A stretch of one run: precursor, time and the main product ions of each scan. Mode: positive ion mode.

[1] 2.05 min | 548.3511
m/z: 102.051 123.079 128.075 184.142 302.181 303.184 307.099 424.295 485.353 486.357 487.360
rel_int: 259 38 21 33 139 25 35 22 999 323 58

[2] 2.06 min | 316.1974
m/z: 81.024 84.036 95.044 102.050 103.054 115.001 123.080 124.083 128.071 132.009 184.140 316.197
rel_int: 86 77 27 999 44 91 316 25 90 37 25 157

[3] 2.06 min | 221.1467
m/z: 79.007 81.024 82.030 84.036 95.043 100.981 102.051 103.053 120.042 121.062 123.042 123.080 124.082 128.071 140.110 145.067 148.990 150.092 160.075 167.042 174.053 174.093 174.953 177.104 184.144 202.084 203.091 221.147
rel_int: 62 436 42 151 127 40 865 82 24 36 41 999 73 88 103 45 45 28 29 45 28 28 35 27 27 28 37 33

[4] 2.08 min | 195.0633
m/z: 76.992 81.025 83.015 90.906 91.011 95.009 96.996 105.002 105.028 107.009 107.046 109.000 110.030 117.030 119.047 122.061 123.005 123.043 123.085 133.066 135.053 137.059 138.032 138.061 139.035 148.939 150.936 195.062
rel_int: 112 49 54 48 237 65 59 87 64 113 58 56 207 47 102 56 181 71 54 147 45 66 999 49 56 84 251 274

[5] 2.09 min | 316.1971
m/z: 81.025 84.036 95.043 102.050 103.054 115.000 123.080 128.072 198.124 316.197
rel_int: 93 74 41 999 61 102 396 108 20 178

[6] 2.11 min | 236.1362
m/z: 76.994 79.008 81.024 84.036 91.012 95.043 102.050 104.994 105.008 105.027 107.045 114.016 123.044 123.080 124.075 128.072 135.046 135.075 155.039 159.032 162.063 162.093 170.087 171.080 174.064 176.080 189.073 216.079
rel_int: 50 121 174 62 113 134 999 48 45 63 187 83 67 576 326 128 75 45 59 77 57 50 123 46 65 69 44 58

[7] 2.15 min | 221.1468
m/z: 67.006 79.009 81.024 82.026 84.036 85.021 95.043 100.982 102.050 103.054 121.064 123.080 124.083 128.071 140.109 148.992 184.141
rel_int: 34 61 378 21 201 46 131 30 999 67 71 956 86 98 81 24 23

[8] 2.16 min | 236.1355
m/z: 68.000 79.008 81.024 82.020 84.036 86.052 91.011 95.043 102.050 103.054 105.029 107.045 109.049 119.022 123.043 123.080 124.076 125.078 128.071 152.073 170.088
rel_int: 28 156 231 117 117 64 81 100 999 47 75 284 24 28 31 426 248 26 79 31 174

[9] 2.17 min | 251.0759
m/z: 151.001 152.008 165.018 178.014 179.023 180.028 183.031 192.032 210.045 211.047 212.042 219.047 220.054 221.056 234.049 251.076
rel_int: 20 28 43 30 389 47 131 190 999 87 24 32 590 59 30 674

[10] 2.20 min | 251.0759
m/z: 91.011 92.014 98.985 102.051 116.068 119.047 123.042 123.080 125.999 135.032 151.000 152.008 165.019 178.016 179.023 180.030 183.031 184.034 192.033 193.034 210.045 211.047 220.054 221.057 233.065 234.050 249.139 251.076
rel_int: 94 24 22 69 21 31 30 30 27 37 25 40 41 58 408 33 166 22 179 22 999 99 648 63 26 30 29 661

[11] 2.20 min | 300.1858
m/z: 79.008 81.024 82.019 91.011 95.042 102.049 105.029 107.045 109.025 110.032 115.002 119.012 121.028 122.034 123.042 123.082 124.050 124.076 125.058 133.064 137.046 144.015 152.077 161.062 170.088 223.080 253.090 281.088
rel_int: 345 327 234 158 175 316 152 595 166 612 163 594 128 260 999 214 624 431 127 112 199 258 115 133 292 127 474 236

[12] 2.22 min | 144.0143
m/z: 80.004 84.966 85.975 98.985 111.983 112.990 113.993 114.987 126.001 128.016 144.014
rel_int: 30 21 21 46 276 999 65 34 256 22 243

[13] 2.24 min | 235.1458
m/z: 79.008 81.024 84.036 86.016 91.011 95.043 97.023 100.034 102.050 103.053 105.030 107.045 112.037 123.042 123.080 124.079 128.072 168.108 169.111
rel_int: 31 171 116 180 69 47 25 133 999 76 24 36 27 62 472 60 92 321 31

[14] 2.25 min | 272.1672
m/z: 79.007 81.025 84.036 86.999 95.043 108.049 109.026 115.001 121.064 122.032 123.042 123.080 124.082 133.067 137.059 140.109 145.016 149.027 151.077 157.071 159.083 172.140 202.082 212.068 227.098 255.096 270.150 272.168
rel_int: 44 442 230 75 153 47 45 633 90 55 70 999 134 46 52 218 174 73 50 51 51 44 179 78 70 58 144 905

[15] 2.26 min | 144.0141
m/z: 70.946 80.004 97.965 98.986 111.982 112.991 113.994 114.988 126.001 144.014
rel_int: 26 28 21 37 429 999 42 32 246 335

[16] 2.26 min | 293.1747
m/z: 84.036 91.011 102.050 122.032 123.079 131.048 132.049 133.053 134.045 145.017 145.066 146.019 151.043 162.070 192.033 193.113 202.082 202.118 203.087 220.053 228.101 233.064 251.077 275.118 277.057 291.118 291.155 293.175
rel_int: 419 133 296 86 327 83 932 98 83 349 68 77 84 73 99 120 999 158 148 75 96 215 244 70 170 133 192 139

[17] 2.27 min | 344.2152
m/z: 87.001 89.016 90.020 102.998 107.030 122.034 123.042 133.051 134.053 143.059 144.012 145.016 146.028 146.047 177.084 187.059 195.095 202.083 221.114 237.080 239.128 283.158 327.188 342.194
rel_int: 56 999 27 29 29 35 46 676 44 23 23 33 22 23 163 32 29 45 34 25 24 54 58 21

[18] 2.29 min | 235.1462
m/z: 79.009 81.025 82.024 84.036 86.016 86.051 91.012 95.044 100.035 102.050 103.052 107.044 109.060 110.057 119.048 123.080 124.081 128.073 133.066 135.047 139.081 159.086 168.109 188.116 190.060 190.096 216.114 233.152
rel_int: 44 270 72 97 170 66 69 96 90 999 51 127 45 45 47 536 112 57 49 61 45 46 421 51 63 51 63 49

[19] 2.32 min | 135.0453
m/z: 76.992 79.007 91.010 95.007 96.008 105.005 105.030 107.009 108.013 115.015 116.021 119.010 120.020 121.018 122.035 135.048
rel_int: 131 31 139 223 46 210 33 999 79 38 35 77 91 30 32 55

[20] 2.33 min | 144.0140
m/z: 70.947 85.975 98.984 111.983 112.990 113.992 114.986 126.001 144.013
rel_int: 69 25 30 265 999 80 26 225 244

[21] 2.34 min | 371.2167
m/z: 87.000 89.017 93.026 97.022 102.050 102.997 107.045 110.032 111.076 119.046 122.034 123.041 124.050 133.050 135.048 136.042 147.085 151.043 159.087 163.081 167.044 174.071 177.086 185.069 352.156 352.196 354.198 369.177
rel_int: 194 999 188 172 197 196 196 406 221 192 389 665 174 691 225 173 183 225 203 375 217 201 311 185 180 189 199 252

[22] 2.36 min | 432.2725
m/z: 87.000 89.016 90.020 102.999 107.031 122.034 123.042 124.051 131.034 132.010 133.051 134.054 157.056 175.068 177.084 178.087 216.098 221.116 283.158 371.214 415.247
rel_int: 53 773 56 30 36 67 43 20 25 63 999 61 21 22 261 39 20 35 22 25 75

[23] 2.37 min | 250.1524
m/z: 79.007 81.024 84.036 86.016 91.010 95.009 95.043 100.035 102.050 103.054 105.028 107.046 116.032 119.047 121.027 123.042 123.079 124.082 128.070 140.074 142.052 151.044 198.123 199.124 232.078 232.113 248.142 248.182
rel_int: 48 406 102 48 76 48 75 330 999 65 49 63 214 57 58 67 698 99 126 103 91 54 852 69 51 54 94 171

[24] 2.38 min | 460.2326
m/z: 87.000 89.016 102.998 103.035 104.002 121.049 122.034 131.034 133.051 147.032 147.068 163.066 175.068 177.084 191.065 207.098 235.096 407.179
rel_int: 75 89 999 60 49 31 23 66 128 132 38 51 25 35 49 44 42 34

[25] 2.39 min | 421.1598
m/z: 93.028 107.047 110.031 119.047 122.037 123.043 124.049 131.047 133.068 137.059 139.040 151.041 167.065 175.083 187.048 187.084 191.102 313.127 363.152 364.151 402.200 418.178 418.219 418.250 419.169 419.220 419.258 421.163
rel_int: 180 177 246 127 368 502 264 125 138 170 133 181 170 159 126 124 133 125 799 147 124 141 229 182 199 274 237 999

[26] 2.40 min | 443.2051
m/z: 87.000 89.016 102.051 102.998 103.034 103.055 104.001 109.061 122.034 123.042 131.035 133.050 139.064 147.032 151.043 163.063 167.063 177.083 184.142 202.082 207.023 207.096 221.115 249.111 281.095 440.200 441.198 441.254
rel_int: 88 76 77 999 90 22 50 21 218 98 64 71 41 79 23 30 43 29 28 24 27 31 22 25 27 37 32 22

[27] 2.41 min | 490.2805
m/z: 87.000 89.016 102.998 103.034 104.002 122.034 123.042 131.035 133.050 134.054 147.032 163.066 175.068 177.083 207.098 235.095 437.228
rel_int: 96 147 999 48 64 37 21 71 193 21 110 51 38 56 29 25 28

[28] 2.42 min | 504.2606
m/z: 87.000 89.016 102.998 103.034 104.002 119.033 121.048 131.035 133.051 147.032 147.069 163.066 175.067 177.084 191.065 207.098 235.096 451.209
rel_int: 78 105 999 51 50 20 30 73 142 156 31 54 33 43 63 46 52 111

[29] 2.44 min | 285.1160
m/z: 68.985 83.004 84.984 87.000 91.011 93.027 95.006 95.042 99.003 105.005 105.030 107.045 109.027 111.005 119.011 119.048 121.028 122.032 123.043 129.019 131.049 135.045 139.043 143.052 145.069 147.033 161.041 265.100
rel_int: 336 367 386 123 494 938 203 116 136 121 260 108 129 401 866 147 999 107 236 399 131 112 113 153 135 197 406 362

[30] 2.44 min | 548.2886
m/z: 87.000 89.016 102.998 103.034 104.002 119.033 121.049 131.035 133.051 147.032 147.068 163.066 175.067 177.083 191.065 207.097 235.096 279.125 495.237
rel_int: 80 93 999 45 52 21 31 69 147 189 35 55 39 53 77 53 72 27 101

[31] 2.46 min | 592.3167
m/z: 87.000 89.016 102.998 103.034 104.002 119.033 121.048 131.035 133.051 147.032 147.068 163.066 175.067 177.084 191.065 207.098 235.096 279.126 323.157 529.284 539.265 575.289 592.317
rel_int: 68 97 999 49 59 25 33 94 194 233 35 75 45 70 105 72 101 32 24 22 66 33 33

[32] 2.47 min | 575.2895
m/z: 87.000 89.016 102.998 103.034 104.002 119.032 121.048 122.035 131.035 133.050 147.032 147.069 163.066 175.067 177.084 191.064 207.099 235.095 331.101 411.148
rel_int: 85 121 999 57 45 24 23 20 73 191 145 26 38 43 54 46 40 30 55 27

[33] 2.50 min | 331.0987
m/z: 149.027 162.024 189.038 201.075 203.057 211.062 213.079 215.058 215.093 229.075 239.096 243.049 243.092 244.045 257.073 257.107 258.079 267.093 271.088 275.117 285.106 295.092 303.117 313.103 314.106 316.073 317.075 331.099
rel_int: 56 82 110 71 59 117 53 180 82 206 50 62 119 207 157 113 50 56 128 76 223 76 60 273 56 316 76 999

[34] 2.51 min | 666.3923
m/z: 87.000 89.016 99.003 102.998 103.034 104.002 113.020 117.054 121.049 123.042 131.035 133.051 147.032 147.069 163.067 175.067 177.084 182.055 191.064 207.099 235.097 251.129 257.108 313.101 331.116 332.118 373.128 447.202
rel_int: 72 129 25 999 76 56 25 29 38 28 106 214 151 25 59 65 72 55 40 43 36 30 30 29 260 79 35 73

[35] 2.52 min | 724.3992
m/z: 87.000 89.016 102.998 103.034 104.002 119.033 121.049 131.034 133.050 147.032 147.068 163.066 175.068 177.084 191.065 207.098 221.115 235.096 251.129 279.126 323.157 331.116 367.185 447.201 671.345 707.369 708.374 724.400
rel_int: 62 101 999 38 56 32 36 96 250 287 35 96 63 91 155 104 32 145 24 49 27 31 24 98 43 58 25 160

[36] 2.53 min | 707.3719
m/z: 87.000 89.017 102.998 103.034 104.001 121.048 123.042 131.035 133.051 134.053 147.033 163.066 177.083 191.065 207.098 235.096 243.071 255.094 257.110 269.112 301.103 303.118 323.150 331.114 361.130 447.200 448.203 449.201
rel_int: 71 136 999 42 54 32 42 151 269 30 138 47 89 57 76 97 50 42 34 35 57 42 35 39 39 218 75 36

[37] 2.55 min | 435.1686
m/z: 74.997 89.015 93.012 102.998 106.025 132.009 133.013 133.050 150.022 206.056 225.079 269.074 325.105 343.116 417.157
rel_int: 46 29 100 36 85 999 93 29 108 37 92 88 77 35 52

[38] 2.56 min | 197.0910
m/z: 76.992 79.009 81.025 91.011 93.027 95.006 95.044 105.005 105.030 106.025 107.045 109.025 109.061 111.041 117.032 119.022 119.048 123.043 123.078 131.049 133.066 134.069 135.083 150.936 151.079 161.066 167.005 179.078
rel_int: 99 189 123 478 207 111 113 136 698 660 602 174 97 117 138 152 118 105 106 106 999 108 149 98 136 229 210 343

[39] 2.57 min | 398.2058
m/z: 89.015 102.998 105.030 107.047 109.062 119.047 122.034 123.042 133.052 135.046 137.062 140.109 149.063 151.042 159.087 161.065 163.083 165.060 173.104 193.052 195.051 205.097 207.117 266.091 379.166 380.198 382.172 396.202
rel_int: 348 999 216 215 309 280 908 286 392 358 207 362 278 215 241 460 246 363 235 386 211 246 230 219 212 243 212 548

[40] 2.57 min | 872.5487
m/z: 89.017 99.002 102.997 122.036 123.044 133.050 147.035 177.083 221.120 243.064 257.111 301.098 343.121 409.201 417.163 427.195 435.169 436.267 437.139 437.267 445.194 447.197 457.155 479.170 486.204 563.218 870.480 872.541
rel_int: 592 177 208 214 153 999 181 665 207 224 162 165 170 131 190 131 199 133 136 153 146 269 162 319 133 171 130 240

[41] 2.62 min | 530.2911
m/z: 80.009 87.000 89.016 102.026 102.049 102.998 103.035 113.020 123.042 123.079 124.044 131.035 133.051 146.061 147.033 151.042 161.065 163.067 167.063 177.084 191.066 219.101 257.107 345.105 527.209 527.278 528.218 528.282
rel_int: 86 269 357 140 86 999 109 75 88 87 204 178 607 165 131 83 115 92 89 207 85 69 547 96 93 494 70 313

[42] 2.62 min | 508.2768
m/z: 87.000 89.016 102.998 109.062 110.032 110.058 122.034 123.042 123.080 124.049 133.051 135.046 151.042 163.043 163.079 175.082 177.087 229.111 249.114 253.093 257.109 281.088 314.072 490.311 491.313 505.207 506.213 506.303
rel_int: 174 317 999 178 265 209 383 601 140 567 482 212 235 168 159 150 192 177 162 415 607 518 350 563 266 746 506 324

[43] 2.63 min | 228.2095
m/z: 91.011 95.044 105.030 106.025 107.046 109.025 111.005 119.048 123.045 124.075 128.025 129.035 131.049 133.067 134.026 135.043 135.082 142.089 149.064 151.081 159.051 182.126 184.085 186.058 197.020 212.214 214.052 228.210
rel_int: 65 34 58 30 59 53 30 32 49 61 40 58 53 38 40 39 32 55 47 38 45 54 30 32 41 37 65 999

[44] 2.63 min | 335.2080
m/z: 91.011 93.027 105.029 107.046 109.025 119.047 121.063 123.043 125.024 131.050 133.066 135.045 139.042 145.068 147.083 151.044 157.070 159.085 163.082 167.040 171.086 185.106 187.083 189.102 191.081 209.094 224.117 333.201
rel_int: 400 260 296 271 370 516 279 359 270 420 366 383 340 474 300 607 476 437 870 999 352 260 271 283 439 438 325 661

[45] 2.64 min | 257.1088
m/z: 135.046 164.040 168.050 169.059 172.069 173.931 174.074 177.098 184.047 184.084 185.081 186.087 191.116 197.057 199.062 200.068 201.112 212.083 213.041 213.078 214.085 227.059 228.066 229.074 229.111 241.076 242.083 254.857
rel_int: 209 242 213 306 225 417 202 338 261 245 328 524 455 368 555 641 595 390 490 611 596 678 439 214 999 886 664 368

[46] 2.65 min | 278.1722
m/z: 84.036 91.011 103.014 105.029 115.015 117.032 118.036 129.034 141.036 155.054 165.040 178.049 179.057 190.051 191.059 192.064 193.075 203.061 204.067 205.075 206.080 217.078 218.085 219.089 231.095 233.111 234.115 278.173
rel_int: 56 529 69 642 92 713 59 250 94 399 57 285 375 56 999 217 169 273 286 556 85 98 740 138 74 885 158 410

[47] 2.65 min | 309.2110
m/z: 91.012 93.026 95.007 97.023 105.030 107.045 109.024 109.062 111.041 113.057 119.047 121.064 123.043 129.035 133.066 135.046 137.060 143.051 145.068 149.063 151.044 159.049 159.086 161.065 163.080 165.062 205.096 207.112
rel_int: 245 208 246 215 283 414 192 999 411 228 573 331 385 181 557 226 248 207 309 353 378 194 274 220 242 227 205 190

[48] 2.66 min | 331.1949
m/z: 121.028 129.033 131.050 135.045 143.052 145.068 149.027 151.042 157.070 159.085 161.065 171.088 177.026 185.068 189.064 199.088 203.081 213.066 227.086 231.080 243.081 255.090 256.088 269.135 273.095 311.149 329.179 331.196
rel_int: 39 30 29 29 44 39 117 28 66 65 34 31 48 28 30 30 40 40 32 37 54 42 31 82 122 30 230 999

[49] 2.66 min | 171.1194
m/z: 71.997 73.000 81.025 82.029 83.040 84.045 89.027 91.011 92.014 93.026 95.009 95.043 105.032 109.028 111.005 115.020 118.026 123.043 124.039 128.027 129.031 131.049 141.037 145.034 153.064 155.030 156.051 171.120
rel_int: 999 38 32 25 230 23 123 44 38 29 22 39 31 39 134 24 25 30 36 47 44 35 38 22 22 27 25 192

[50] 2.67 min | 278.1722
m/z: 84.036 91.011 105.029 115.016 117.032 118.036 129.034 141.036 155.053 156.058 165.041 178.049 179.056 190.050 191.059 192.064 193.074 203.061 204.068 205.076 206.079 217.077 218.086 219.089 231.096 233.111 234.114 278.173
rel_int: 64 427 559 107 687 77 238 104 359 65 60 290 354 61 999 251 170 309 378 554 71 114 678 128 72 848 125 395

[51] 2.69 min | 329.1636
m/z: 91.010 105.029 109.026 109.062 119.048 121.064 123.043 131.049 133.030 133.066 135.046 135.081 137.063 143.051 145.067 147.084 149.028 149.064 151.044 153.059 155.053 159.048 159.085 161.066 189.065 199.086 273.094 327.165
rel_int: 613 687 445 810 688 453 894 533 458 591 553 421 537 507 938 582 999 642 516 441 405 408 821 499 403 389 405 486

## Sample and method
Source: Pseudo-nitzschia multistriata
MS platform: impact HD
Study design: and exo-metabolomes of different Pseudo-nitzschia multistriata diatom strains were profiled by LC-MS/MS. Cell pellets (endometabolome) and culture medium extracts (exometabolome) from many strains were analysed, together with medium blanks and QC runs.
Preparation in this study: Cells dried and extracted with methanol; supernatants extracted by C18 solid phase extraction and eluted with methanol. UPLC Kinetex C18 column, Bruker Maxis Impact Q-TOF, ESI positive mode.
Extract: methanol; C18 solid phase extraction
Material: culture supernatant (exometabolome)
Data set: Pseudo-nitzschia multistriata
Tags: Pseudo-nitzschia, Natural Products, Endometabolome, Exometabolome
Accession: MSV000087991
